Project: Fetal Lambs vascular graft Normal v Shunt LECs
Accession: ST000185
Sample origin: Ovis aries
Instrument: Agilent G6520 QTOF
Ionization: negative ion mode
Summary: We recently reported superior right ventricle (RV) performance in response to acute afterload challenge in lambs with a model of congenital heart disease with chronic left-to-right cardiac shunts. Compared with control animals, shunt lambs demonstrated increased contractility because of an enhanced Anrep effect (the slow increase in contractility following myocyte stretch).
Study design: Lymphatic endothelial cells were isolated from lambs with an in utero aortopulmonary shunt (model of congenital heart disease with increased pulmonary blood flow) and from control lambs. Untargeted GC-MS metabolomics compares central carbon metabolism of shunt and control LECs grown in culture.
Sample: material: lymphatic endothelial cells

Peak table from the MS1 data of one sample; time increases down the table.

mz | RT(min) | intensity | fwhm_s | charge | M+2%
280.978 | 0.11 | 1.1e3 | 6 | - | -
194.934 | 0.14 | 1.2e3 | 7 | - | -
445.193 | 0.16 | 1.1e3 | 9 | - | -
185.152 | 0.19 | 9.5e2 | 13 | - | -
174.957 | 0.19 | 9.4e2 | 13 | - | -
883.004 | 0.21 | 1.1e3 | 8 | - | -
194.937 | 0.24 | 1.4e3 | 27 | - | -
194.890 | 0.26 | 1.6e3 | 6 | - | -
285.104 | 0.26 | 1.1e3 | 9 | - | -
297.242 | 0.28 | 1.1e3 | 31 | - | -
258.923 | 0.29 | 9.6e2 | 7 | - | -
301.214 | 0.29 | 8.8e2 | 8 | - | -
241.216 | 0.31 | 1.3e3 | 67 | - | -
249.975 | 0.31 | 1.2e3 | 17 | - | -
780.033 | 0.31 | 9.1e2 | 30 | - | -
181.002 | 0.33 | 1.0e3 | 28 | - | -
420.869 | 0.33 | 8.8e2 | 9 | - | -
402.976 | 0.34 | 1.0e3 | 26 | - | -
222.027 | 0.34 | 1.0e3 | 53 | - | -
187.008 | 0.36 | 2.0e3 | 52 | - | -
350.847 | 0.36 | 1.0e3 | 6 | - | -
867.000 | 0.36 | 8.9e2 | 14 | - | -
254.903 | 0.38 | 1.3e3 | 10 | - | -
883.001 | 0.38 | 1.2e3 | 6 | - | -
445.186 | 0.43 | 1.3e3 | 18 | - | -
303.993 | 0.43 | 9.8e2 | 11 | - | -
174.955 | 0.43 | 8.8e2 | 14 | - | -
194.883 | 0.46 | 2.1e3 | 19 | - | -
235.183 | 0.46 | 8.9e2 | 12 | - | -
138.019 | 0.48 | 1.0e3 | 38 | - | -
297.151 | 0.48 | 1.0e3 | 26 | - | -
181.008 | 0.48 | 9.3e2 | 17 | - | -
243.970 | 0.49 | 1.3e3 | 6 | - | -
249.151 | 0.49 | 9.2e2 | 22 | - | -
468.899 | 0.49 | 8.9e2 | 10 | - | -
218.924 | 0.51 | 1.7e3 | 86 | - | -
412.849 | 0.51 | 1.4e3 | 39 | - | -
177.041 | 0.53 | 1.1e3 | 29 | - | -
186.964 | 0.53 | 1.0e3 | 16 | - | -
363.005 | 0.53 | 9.3e2 | 11 | - | -
482.940 | 0.53 | 9.0e2 | 13 | - | -
882.997 | 0.54 | 1.3e3 | 83 | - | -
220.926 | 0.54 | 9.9e2 | 8 | - | -
323.010 | 0.59 | 1.3e3 | 63 | - | -
867.006 | 0.59 | 1.1e3 | 71 | - | -
164.998 | 0.59 | 1.1e3 | 11 | - | -
121.036 | 0.61 | 1.6e3 | 61 | - | -
292.891 | 0.61 | 9.0e2 | 39 | - | -
276.946 | 0.62 | 1.8e3 | 15 | - | -
247.053 | 0.66 | 1.1e3 | 7 | - | -
286.973 | 0.67 | 1.2e3 | 27 | - | -
297.245 | 0.67 | 9.3e2 | 23 | - | -
137.036 | 0.69 | 1.2e3 | 24 | - | -
256.898 | 0.69 | 1.2e3 | 31 | - | -
249.150 | 0.69 | 1.0e3 | 7 | - | -
436.859 | 0.71 | 1.5e3 | 11 | - | -
440.850 | 0.71 | 9.8e2 | 12 | - | -
194.936 | 0.72 | 1.3e3 | 23 | - | -
482.946 | 0.72 | 1.1e3 | 38 | - | -
342.958 | 0.72 | 9.6e2 | 9 | - | -
446.900 | 0.72 | 8.9e2 | 28 | - | -
269.249 | 0.74 | 9.2e2 | 7 | - | -
247.057 | 0.76 | 1.4e3 | 8 | - | -
180.999 | 0.77 | 9.0e2 | 6 | - | -
232.924 | 0.79 | 2.3e3 | 46 | - | -
223.025 | 0.79 | 1.0e3 | 11 | - | -
220.923 | 0.79 | 9.6e2 | 43 | - | -
243.968 | 0.81 | 1.6e3 | 39 | - | -
1032.979 | 0.81 | 1.0e3 | 58 | - | -
363.009 | 0.81 | 9.1e2 | 18 | - | -
203.005 | 0.82 | 1.5e3 | 7 | - | -
402.975 | 0.82 | 9.8e2 | 58 | - | -
445.187 | 0.84 | 1.2e3 | 17 | - | -
138.019 | 0.84 | 9.0e2 | 27 | - | -
276.945 | 0.86 | 1.4e3 | 7 | - | -
171.102 | 0.86 | 8.9e2 | 8 | - | -
278.941 | 0.87 | 1.5e3 | 13 | - | -
434.878 | 0.87 | 1.1e3 | 27 | - | -
161.003 | 0.87 | 9.5e2 | 59 | - | -
194.885 | 0.89 | 1.6e3 | 16 | - | -
339.200 | 0.91 | 1.2e3 | 45 | 1 | -
484.939 | 0.91 | 1.1e3 | 17 | - | -
544.967 | 0.92 | 9.1e2 | 33 | - | -
202.987 | 0.94 | 1.6e3 | 12 | - | -
262.928 | 0.94 | 9.1e2 | 31 | - | -
438.856 | 0.99 | 1.4e3 | 57 | - | -
445.198 | 1.01 | 1.4e3 | 11 | - | -
470.888 | 1.02 | 9.6e2 | 8 | - | -
177.042 | 1.04 | 1.0e3 | 10 | - | -
436.863 | 1.06 | 1.5e3 | 24 | - | -
249.975 | 1.06 | 1.0e3 | 37 | - | -
404.984 | 1.06 | 9.1e2 | 14 | - | -
297.152 | 1.06 | 9.0e2 | 65 | - | -
186.967 | 1.07 | 9.7e2 | 27 | - | -
158.920 | 1.07 | 9.5e2 | 27 | - | -
339.197 | 1.11 | 1.1e3 | 4 | - | -
424.837 | 1.12 | 1.2e3 | 18 | - | -
285.101 | 1.14 | 1.4e3 | 64 | - | -
258.921 | 1.14 | 9.5e2 | 28 | - | -
304.985 | 1.16 | 1.5e3 | 6 | - | -
365.015 | 1.16 | 9.3e2 | 43 | - | -
222.026 | 1.16 | 8.8e2 | 43 | - | -
361.009 | 1.17 | 1.3e3 | 53 | - | -
422.850 | 1.17 | 9.5e2 | 19 | - | -
230.984 | 1.17 | 9.2e2 | 11 | - | -
305.218 | 1.19 | 1.7e3 | 25 | - | -
243.969 | 1.19 | 1.5e3 | 19 | - | -
984.990 | 1.19 | 1.2e3 | 7 | - | -
295.231 | 1.21 | 1.0e3 | 5 | - | -
484.946 | 1.21 | 8.9e2 | 7 | - | -
293.181 | 1.22 | 1.1e3 | 8 | - | -
252.903 | 1.26 | 1.2e3 | 94 | - | -
158.921 | 1.27 | 9.6e2 | 9 | - | -
544.962 | 1.29 | 1.0e3 | 15 | - | -
440.854 | 1.31 | 9.8e2 | 32 | - | -
292.891 | 1.31 | 9.1e2 | 39 | - | -
170.831 | 1.34 | 9.2e2 | 4 | - | -
208.069 | 1.36 | 1.3e3 | 26 | - | -
434.879 | 1.36 | 1.2e3 | 17 | - | -
256.897 | 1.37 | 1.1e3 | 36 | - | -
161.001 | 1.37 | 9.2e2 | 20 | - | -
174.954 | 1.39 | 9.7e2 | 63 | - | -
280.235 | 1.41 | 1.4e3 | 12 | - | -
177.042 | 1.41 | 1.4e3 | 33 | - | -
241.216 | 1.41 | 1.1e3 | 8 | - | -
468.896 | 1.42 | 9.1e2 | 20 | - | -
187.007 | 1.44 | 1.7e3 | 23 | - | -
254.900 | 1.44 | 1.5e3 | 41 | - | -
445.189 | 1.44 | 1.2e3 | 14 | - | -
297.247 | 1.44 | 9.6e2 | 9 | - | -
420.871 | 1.44 | 9.3e2 | 7 | - | -
436.869 | 1.46 | 1.3e3 | 19 | 1 | -
1008.020 | 1.46 | 1.1e3 | 13 | - | -
286.973 | 1.46 | 9.3e2 | 11 | - | -
867.011 | 1.47 | 1.1e3 | 9 | - | -
396.216 | 1.47 | 9.2e2 | 27 | - | -
265.150 | 1.49 | 1.5e3 | 8 | - | -
434.879 | 1.49 | 9.4e2 | 5 | - | -
121.035 | 1.51 | 1.4e3 | 25 | - | -
196.878 | 1.51 | 1.3e3 | 48 | - | -
339.200 | 1.51 | 1.1e3 | 37 | - | -
352.854 | 1.51 | 9.5e2 | 25 | - | -
184.961 | 1.52 | 9.5e2 | 82 | - | -
249.974 | 1.52 | 8.9e2 | 28 | - | -
194.885 | 1.54 | 1.6e3 | 14 | - | -
412.847 | 1.54 | 1.3e3 | 31 | - | -
194.938 | 1.54 | 9.9e2 | 10 | - | -
325.185 | 1.56 | 2.3e3 | 35 | - | -
202.031 | 1.56 | 1.2e3 | 15 | - | -
160.915 | 1.56 | 9.4e2 | 21 | - | -
172.830 | 1.56 | 9.1e2 | 38 | - | -
293.190 | 1.56 | 9.0e2 | 8 | - | -
269.249 | 1.56 | 8.8e2 | 16 | - | -
165.002 | 1.57 | 9.6e2 | 13 | - | -
243.967 | 1.59 | 1.4e3 | 31 | - | -
1016.989 | 1.59 | 9.5e2 | 54 | - | -
1032.982 | 1.59 | 9.0e2 | 21 | - | -
436.946 | 1.61 | 1.5e3 | 8 | - | -
235.181 | 1.61 | 1.3e3 | 13 | - | -
249.154 | 1.61 | 1.1e3 | 12 | - | -
560.960 | 1.61 | 9.7e2 | 9 | - | -
493.037 | 1.61 | 9.1e2 | 7 | - | -
477.022 | 1.62 | 2.2e3 | 8 | - | -
479.018 | 1.62 | 2.1e3 | 9 | - | -
193.034 | 1.62 | 2.0e3 | 15 | - | -
500.958 | 1.62 | 2.0e3 | 8 | - | -
450.975 | 1.62 | 1.6e3 | 7 | - | -
247.057 | 1.62 | 1.5e3 | 55 | - | -
544.959 | 1.62 | 1.5e3 | 8 | 1 | -
526.996 | 1.62 | 1.4e3 | 5 | - | -
532.928 | 1.62 | 1.4e3 | 8 | - | -
475.030 | 1.62 | 1.3e3 | 8 | - | -
429.050 | 1.62 | 1.2e3 | 6 | - | -
491.036 | 1.62 | 1.1e3 | 6 | - | -
508.986 | 1.62 | 1.0e3 | 9 | - | -
402.986 | 1.64 | 2.1e3 | 8 | - | -
410.855 | 1.64 | 1.9e3 | 29 | 1 | -
305.218 | 1.64 | 1.9e3 | 20 | - | -
466.996 | 1.64 | 1.8e3 | 6 | - | -
546.951 | 1.64 | 1.7e3 | 13 | - | -
482.956 | 1.64 | 1.7e3 | 6 | - | -
486.942 | 1.64 | 1.7e3 | 17 | - | -
484.939 | 1.64 | 1.6e3 | 16 | - | -
461.008 | 1.64 | 1.6e3 | 7 | - | -
404.985 | 1.64 | 1.3e3 | 16 | - | -
186.964 | 1.64 | 1.2e3 | 12 | - | -
807.994 | 1.64 | 1.2e3 | 49 | - | -
443.060 | 1.64 | 1.2e3 | 6 | - | -
502.953 | 1.64 | 1.1e3 | 4 | - | -
480.989 | 1.64 | 1.1e3 | 8 | - | -
295.226 | 1.64 | 1.0e3 | 30 | - | -
534.927 | 1.64 | 1.0e3 | 8 | - | -
424.839 | 1.64 | 1.0e3 | 29 | - | -
468.904 | 1.64 | 9.9e2 | 10 | - | -
558.961 | 1.64 | 9.9e2 | 7 | - | -
488.938 | 1.64 | 9.3e2 | 22 | - | -
350.848 | 1.64 | 8.9e2 | 11 | - | -
286.970 | 1.64 | 8.8e2 | 11 | - | -
1008.027 | 1.66 | 1.2e3 | 68 | 1 | 45
530.953 | 1.66 | 1.2e3 | 7 | - | -
431.038 | 1.66 | 1.2e3 | 5 | - | -
241.217 | 1.66 | 1.1e3 | 17 | - | -
285.100 | 1.66 | 1.1e3 | 11 | - | -
548.942 | 1.66 | 9.8e2 | 8 | - | -
442.937 | 1.66 | 9.0e2 | 17 | - | -
242.177 | 1.67 | 2.0e3 | 8 | - | -
223.025 | 1.67 | 1.3e3 | 8 | - | -
438.944 | 1.67 | 1.1e3 | 9 | - | -
585.341 | 1.67 | 1.1e3 | 9 | - | -
780.029 | 1.67 | 9.8e2 | 93 | - | -
205.159 | 1.67 | 9.7e2 | 11 | - | -
201.113 | 1.69 | 1.9e3 | 53 | - | -
194.884 | 1.69 | 1.4e3 | 6 | - | -
297.242 | 1.69 | 9.7e2 | 15 | - | -
430.908 | 1.69 | 8.9e2 | 6 | - | -
280.237 | 1.71 | 1.6e3 | 93 | - | -
182.963 | 1.71 | 1.4e3 | 27 | - | -
304.988 | 1.72 | 2.1e3 | 30 | - | -
276.948 | 1.72 | 1.6e3 | 19 | - | -
436.863 | 1.72 | 1.2e3 | 10 | - | -
168.836 | 1.72 | 9.4e2 | 26 | - | -
187.009 | 1.74 | 1.9e3 | 15 | - | -
277.203 | 1.74 | 9.7e2 | 19 | - | -
138.019 | 1.76 | 9.5e2 | 17 | - | -
422.846 | 1.76 | 9.3e2 | 13 | - | -
253.021 | 1.77 | 1.1e3 | 14 | - | -
247.052 | 1.81 | 1.6e3 | 6 | - | -
121.030 | 1.81 | 1.3e3 | 13 | - | -
138.869 | 1.81 | 1.1e3 | 27 | - | -
194.935 | 1.81 | 1.0e3 | 19 | - | -
135.971 | 1.82 | 1.7e3 | 16 | - | -
177.041 | 1.82 | 1.4e3 | 9 | - | -
208.073 | 1.82 | 1.2e3 | 13 | - | -
253.018 | 1.82 | 9.4e2 | 10 | - | -
255.023 | 1.82 | 9.1e2 | 9 | - | -
178.978 | 1.84 | 2.0e3 | 15 | - | -
136.936 | 1.84 | 1.7e3 | 83 | - | -
61.989 | 1.84 | 9.9e2 | 20 | - | -
394.846 | 1.84 | 9.8e2 | 9 | - | -
607.383 | 1.84 | 9.2e2 | 17 | - | -
402.788 | 1.86 | 1.1e3 | 5 | - | -
408.829 | 1.87 | 1.0e3 | 8 | - | -
410.822 | 1.89 | 1.4e3 | 9 | - | -
400.795 | 1.89 | 1.4e3 | 11 | - | -
173.959 | 1.89 | 1.0e3 | 19 | - | -
162.982 | 1.89 | 8.8e2 | 12 | - | -
188.940 | 1.91 | 2.2e3 | 15 | - | -
136.872 | 1.91 | 1.5e3 | 28 | - | -
766.010 | 1.91 | 1.0e3 | 22 | - | -
176.989 | 1.96 | 1.4e3 | 12 | - | -
180.862 | 1.96 | 1.1e3 | 18 | - | -
134.875 | 1.96 | 9.5e2 | 48 | - | -
626.546 | 1.97 | 1.2e3 | 7 | - | -
598.516 | 1.97 | 9.5e2 | 5 | - | -
581.522 | 1.99 | 1.5e3 | 11 | - | -
599.525 | 1.99 | 1.2e3 | 8 | - | -
264.928 | 1.99 | 8.9e2 | 18 | - | -
609.559 | 2.01 | 1.7e3 | 9 | - | -
416.275 | 2.01 | 9.6e2 | 6 | - | -
178.866 | 2.01 | 9.5e2 | 20 | - | -
591.582 | 2.02 | 1.8e3 | 11 | 1 | -
412.342 | 2.02 | 1.7e3 | 14 | - | -
651.600 | 2.02 | 1.7e3 | 9 | 1 | -
403.305 | 2.02 | 1.6e3 | 13 | - | -
581.370 | 2.02 | 1.4e3 | 15 | - | -
149.004 | 2.02 | 1.2e3 | 15 | - | -
434.294 | 2.02 | 1.0e3 | 16 | - | -
244.965 | 2.04 | 1.6e3 | 10 | - | -
1175.776 | 2.04 | 1.6e3 | 15 | - | -
186.974 | 2.04 | 1.4e3 | 12 | - | -
1040.036 | 2.04 | 1.3e3 | 23 | - | -
166.062 | 2.04 | 1.3e3 | 16 | - | -
695.308 | 2.04 | 8.9e2 | 10 | - | -
179.009 | 2.06 | 2.0e3 | 12 | - | -
398.839 | 2.06 | 1.2e3 | 20 | - | -
382.229 | 2.06 | 1.1e3 | 17 | - | -
367.211 | 2.06 | 1.0e3 | 6 | - | -
256.990 | 2.06 | 9.3e2 | 7 | - | -
418.020 | 2.06 | 9.3e2 | 7 | - | -
219.174 | 2.07 | 2.0e3 | 16 | - | -
396.843 | 2.07 | 1.7e3 | 18 | - | -
223.027 | 2.07 | 1.6e3 | 33 | - | -
415.296 | 2.07 | 1.3e3 | 12 | - | -
394.367 | 2.07 | 1.2e3 | 14 | - | -
165.040 | 2.07 | 1.1e3 | 10 | - | -
780.023 | 2.07 | 9.7e2 | 18 | - | -
325.186 | 2.07 | 9.1e2 | 7 | - | -
413.040 | 2.09 | 1.8e3 | 12 | - | -
394.844 | 2.09 | 1.5e3 | 30 | - | -
1176.777 | 2.09 | 1.2e3 | 13 | - | -
395.239 | 2.09 | 1.1e3 | 21 | - | -
348.321 | 2.09 | 1.0e3 | 12 | - | -
334.310 | 2.11 | 2.3e3 | 15 | - | -
449.991 | 2.11 | 2.0e3 | 9 | - | -
413.035 | 2.11 | 1.8e3 | 13 | - | -
390.812 | 2.11 | 1.8e3 | 20 | - | -
446.051 | 2.11 | 1.6e3 | 13 | - | -
445.192 | 2.11 | 1.5e3 | 13 | - | -
473.909 | 2.11 | 1.4e3 | 15 | - | -
441.245 | 2.11 | 1.4e3 | 15 | - | -
280.241 | 2.11 | 1.3e3 | 4 | - | -
385.034 | 2.11 | 9.9e2 | 8 | - | -
581.358 | 2.11 | 8.8e2 | 10 | - | -
420.999 | 2.12 | 2.3e3 | 15 | - | -
364.358 | 2.12 | 2.1e3 | 16 | - | -
219.177 | 2.12 | 2.0e3 | 12 | - | -
580.346 | 2.12 | 1.2e3 | 9 | - | -
367.030 | 2.12 | 1.2e3 | 13 | - | -
310.312 | 2.12 | 1.2e3 | 8 | - | -
176.046 | 2.12 | 1.2e3 | 43 | - | -
493.256 | 2.12 | 1.1e3 | 15 | - | -
554.900 | 2.12 | 1.1e3 | 11 | - | -
80.975 | 2.12 | 1.1e3 | 15 | - | -
807.995 | 2.12 | 1.0e3 | 9 | - | -
569.029 | 2.12 | 1.0e3 | 7 | - | -
475.907 | 2.12 | 9.7e2 | 12 | - | -
515.319 | 2.12 | 9.6e2 | 9 | - | -
442.063 | 2.12 | 9.2e2 | 5 | - | -
620.951 | 2.12 | 9.1e2 | 5 | - | -
307.190 | 2.12 | 8.8e2 | 10 | - | -
553.014 | 2.14 | 2.3e3 | 12 | - | -
522.892 | 2.14 | 2.2e3 | 12 | - | -
584.890 | 2.14 | 2.0e3 | 15 | - | -
624.934 | 2.14 | 1.9e3 | 12 | - | -
473.074 | 2.14 | 1.9e3 | 12 | - | -
471.083 | 2.14 | 1.8e3 | 17 | - | -
538.907 | 2.14 | 1.7e3 | 11 | - | -
519.048 | 2.14 | 1.7e3 | 14 | - | -
568.895 | 2.14 | 1.6e3 | 14 | - | -
471.910 | 2.14 | 1.5e3 | 8 | - | -
600.894 | 2.14 | 1.4e3 | 12 | - | -
604.983 | 2.14 | 1.2e3 | 10 | - | -
556.325 | 2.14 | 1.2e3 | 12 | - | -
371.032 | 2.14 | 1.2e3 | 15 | - | -
367.346 | 2.14 | 1.0e3 | 13 | - | -
186.969 | 2.14 | 1.0e3 | 9 | - | -
642.890 | 2.14 | 9.2e2 | 6 | - | -
386.340 | 2.14 | 9.0e2 | 15 | - | -
540.330 | 2.14 | 9.0e2 | 7 | - | -
389.288 | 2.16 | 2.3e3 | 17 | - | -
521.048 | 2.16 | 2.2e3 | 9 | - | -
554.346 | 2.16 | 2.0e3 | 11 | - | -
508.868 | 2.16 | 1.8e3 | 5 | - | -
455.080 | 2.16 | 1.7e3 | 13 | - | -
622.941 | 2.16 | 1.6e3 | 13 | - | -
369.030 | 2.16 | 1.5e3 | 17 | - | -
614.912 | 2.16 | 1.4e3 | 7 | - | -
578.345 | 2.16 | 1.4e3 | 10 | - | -
356.851 | 2.16 | 1.4e3 | 10 | - | -
581.948 | 2.16 | 1.4e3 | 9 | - | -
409.233 | 2.16 | 1.3e3 | 15 | - | -
384.821 | 2.16 | 1.2e3 | 16 | - | -
454.087 | 2.16 | 1.1e3 | 11 | - | -
570.882 | 2.16 | 1.0e3 | 8 | - | -
628.908 | 2.16 | 1.0e3 | 12 | - | -
350.309 | 2.16 | 9.0e2 | 11 | - | -
354.853 | 2.17 | 2.3e3 | 17 | - | -
435.149 | 2.17 | 2.1e3 | 14 | - | -
545.970 | 2.17 | 1.8e3 | 5 | - | -
421.136 | 2.17 | 1.6e3 | 18 | - | -
606.952 | 2.17 | 1.4e3 | 12 | - | -
626.927 | 2.17 | 1.4e3 | 14 | - | -
452.086 | 2.17 | 1.3e3 | 9 | - | -
165.034 | 2.17 | 1.2e3 | 10 | - | -
408.977 | 2.17 | 1.2e3 | 9 | - | -
383.042 | 2.17 | 1.2e3 | 7 | - | -
580.337 | 2.17 | 1.1e3 | 11 | - | -
896.018 | 2.17 | 1.1e3 | 12 | - | -
492.915 | 2.17 | 1.0e3 | 11 | - | -
350.850 | 2.19 | 1.3e3 | 17 | - | -
206.162 | 2.19 | 1.1e3 | 20 | - | -
392.833 | 2.19 | 1.0e3 | 13 | - | -
373.111 | 2.19 | 9.8e2 | 8 | - | -
352.851 | 2.21 | 2.0e3 | 9 | - | -
202.029 | 2.21 | 1.2e3 | 7 | - | -
313.020 | 2.21 | 1.0e3 | 10 | - | -
240.063 | 2.21 | 9.2e2 | 16 | - | -
225.006 | 2.21 | 9.1e2 | 17 | - | -
426.128 | 2.22 | 2.0e3 | 16 | - | -
299.016 | 2.22 | 1.4e3 | 33 | - | -
807.988 | 2.22 | 1.2e3 | 82 | - | -
143.031 | 2.22 | 1.1e3 | 10 | - | -
158.126 | 2.22 | 1.0e3 | 21 | - | -
311.165 | 2.24 | 1.8e3 | 12 | - | -
341.110 | 2.24 | 1.7e3 | 15 | - | -
90.986 | 2.24 | 1.1e3 | 27 | - | -
250.146 | 2.24 | 1.0e3 | 20 | - | -
908.059 | 2.24 | 9.9e2 | 20 | - | -
348.841 | 2.24 | 9.3e2 | 12 | - | -
406.866 | 2.26 | 1.5e3 | 25 | - | -
410.857 | 2.27 | 2.2e3 | 35 | - | -
166.060 | 2.27 | 9.3e2 | 6 | - | -
365.021 | 2.27 | 9.3e2 | 6 | - | -
207.135 | 2.27 | 8.7e2 | 34 | - | -
184.963 | 2.29 | 1.0e3 | 5 | - | -
113.025 | 2.31 | 1.4e3 | 16 | - | -
342.959 | 2.31 | 1.1e3 | 16 | - | -
706.994 | 2.32 | 1.5e3 | 28 | - | -
181.007 | 2.34 | 1.1e3 | 21 | - | -
254.898 | 2.36 | 1.2e3 | 24 | - | -
